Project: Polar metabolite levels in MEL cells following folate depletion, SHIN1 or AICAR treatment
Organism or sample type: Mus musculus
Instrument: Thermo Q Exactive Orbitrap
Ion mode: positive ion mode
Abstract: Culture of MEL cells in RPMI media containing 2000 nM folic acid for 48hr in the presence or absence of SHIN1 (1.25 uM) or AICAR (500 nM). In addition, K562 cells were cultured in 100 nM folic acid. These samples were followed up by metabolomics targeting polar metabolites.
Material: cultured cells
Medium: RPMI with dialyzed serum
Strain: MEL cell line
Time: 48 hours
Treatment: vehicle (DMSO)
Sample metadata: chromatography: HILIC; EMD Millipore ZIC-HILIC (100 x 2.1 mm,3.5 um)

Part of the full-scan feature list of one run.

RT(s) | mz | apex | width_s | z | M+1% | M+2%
1096 | 118.086 | 1.5e6 | 4 | - | - | -
1096 | 388.804 | 1.3e6 | 10 | 1 | 4 | 24
1096 | 366.822 | 9.3e5 | 10 | 1 | 5 | 21
1096 | 202.892 | 6.7e5 | 14 | - | - | -
1096 | 96.928 | 5.8e5 | 7 | - | - | -
1096 | 510.743 | 4.5e5 | 7 | 1 | 7 | 22
1096 | 444.771 | 4.3e5 | 10 | - | - | -
1096 | 512.805 | 3.7e5 | 8 | - | - | -
1096 | 574.806 | 3.3e5 | 10 | - | - | -
1096 | 472.787 | 3.3e5 | 9 | - | - | -
1096 | 244.884 | 2.9e5 | 13 | - | - | -
1096 | 528.780 | 2.8e5 | 10 | - | - | -
1096 | 240.886 | 2.6e5 | 14 | - | - | -
1096 | 488.761 | 2.5e5 | 9 | - | - | -
1096 | 160.896 | 2.4e5 | 9 | - | - | -
1096 | 430.795 | 2.2e5 | 9 | - | - | -
1097 | 428.822 | 3.1e5 | 10 | 1 | 3 | -
1098 | 590.780 | 2.3e5 | 13 | - | - | -
1099 | 404.778 | 6.7e5 | 11 | 1 | 4 | 28
1099 | 466.779 | 3.1e5 | 10 | 1 | 11 | 32
1100 | 338.806 | 1.2e6 | 13 | - | - | -
1100 | 382.796 | 7.3e5 | 12 | 1 | 4 | 29
1100 | 218.866 | 6.1e5 | 16 | - | - | -
1100 | 344.840 | 4.7e5 | 12 | - | - | -
1100 | 420.752 | 4.1e5 | 13 | 1 | 3 | 29
1100 | 444.796 | 3.0e5 | 13 | 1 | 3 | 28
1100 | 526.717 | 2.6e5 | 9 | 1 | 13 | 37
1100 | 460.745 | 2.1e5 | 10 | - | - | -
1100 | 340.804 | 3.0e5 | 13 | - | - | -
1101 | 260.858 | 6.1e5 | 15 | - | - | -
1101 | 138.920 | 3.0e5 | 30 | - | - | -
1101 | 482.753 | 2.1e5 | 13 | 1 | 12 | 33
1103 | 180.872 | 2.6e5 | 18 | - | - | -
1103 | 460.771 | 2.4e5 | 16 | - | - | -
1103 | 354.780 | 5.5e5 | 16 | - | - | -
1104 | 234.840 | 2.6e5 | 15 | - | - | -
1106 | 96.928 | 8.5e5 | 13 | - | - | -
1106 | 232.842 | 8.1e5 | 15 | - | - | -
1106 | 376.788 | 3.9e5 | 13 | 1 | 5 | 32
1106 | 398.770 | 3.9e5 | 15 | 1 | 2 | 40
1106 | 360.814 | 3.8e5 | 15 | - | - | -
1106 | 316.786 | 3.6e5 | 14 | - | - | -
1106 | 198.923 | 2.7e5 | 27 | - | - | -
1106 | 277.095 | 2.5e5 | 31 | - | - | -
1106 | 314.788 | 9.9e5 | 13 | - | - | -
1106 | 276.832 | 6.0e5 | 14 | 1 | 4 | 31
1106 | 370.754 | 2.2e5 | 12 | - | - | -
1107 | 243.981 | 5.2e5 | 31 | 1 | 7 | -
1107 | 414.744 | 2.1e5 | 12 | - | - | -
1109 | 250.892 | 8.1e5 | 3 | - | - | -
1109 | 306.858 | 5.1e5 | 3 | - | - | -
1109 | 290.884 | 3.5e5 | 4 | - | - | -
1112 | 252.049 | 3.3e5 | 28 | 1 | 8 | -
1112 | 251.055 | 2.9e5 | 25 | - | - | -
1115 | 250.892 | 2.1e5 | 3 | - | - | -
1130 | 250.892 | 2.7e5 | 25 | - | - | -
1130 | 184.920 | 2.2e5 | 25 | - | - | -
1131 | 89.107 | 6.0e5 | 42 | - | - | -
1146 | 234.918 | 2.8e5 | 55 | - | - | -
1157 | 89.107 | 4.7e5 | 9 | - | - | -
1163 | 104.071 | 3.7e5 | 49 | - | - | -
1167 | 171.149 | 1.2e6 | 130 | 1 | 10 | -
1178 | 104.071 | 3.3e5 | 22 | - | - | -
1199 | 104.071 | 4.1e5 | 21 | 1 | 4 | -
